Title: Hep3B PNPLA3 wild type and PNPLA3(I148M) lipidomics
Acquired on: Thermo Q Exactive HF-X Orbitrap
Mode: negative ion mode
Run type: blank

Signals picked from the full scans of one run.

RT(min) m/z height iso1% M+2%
13.06 302.8291 5.4e4 - -
13.06 229.1443 4.7e4 - -
13.08 300.9755 5.9e4 - -
13.08 451.4159 3.9e4 - -
13.08 540.5083 3.8e4 - -
13.08 549.5255 3.6e4 - -
13.09 250.9644 3.8e4 - -
13.09 430.9302 3.4e4 - -
13.11 211.0972 3.1e4 - -
13.11 226.9108 3.0e4 - -
13.11 468.8964 2.5e4 - -
13.12 825.6340 3.6e4 - -
13.14 1082.1883 4.9e4 - -
13.14 1025.8480 4.4e4 66 -
13.14 1121.8753 4.2e4 77 -
13.14 401.0827 3.0e4 - -
13.15 1024.8882 5.8e4 - -
13.15 1333.1286 4.6e4 52 52
13.15 239.0924 3.9e4 - -
13.15 789.5486 3.6e4 - -
13.15 1228.2260 3.2e4 - -
13.15 583.4561 2.7e4 - -
13.15 537.4895 2.1e4 - -
13.15 341.0043 2.1e4 - -
13.15 523.4740 2.1e4 - -
13.15 483.4701 2.0e4 - -
13.19 777.6344 6.6e4 - -
13.19 997.8690 4.6e4 65 -
13.19 721.5870 3.1e4 - -
13.19 829.1127 2.3e4 - -
13.19 333.0957 2.1e4 - -
13.20 568.5396 2.1e4 - -
13.22 657.4750 2.7e4 - -
13.23 593.1230 2.2e4 - -
13.25 815.1800 6.5e4 - -
13.25 816.1802 6.2e4 56 51
13.25 647.4097 2.3e4 - -
13.25 576.8640 2.0e4 - -
13.26 686.8398 2.3e4 - -
13.26 1115.2137 2.0e4 - -
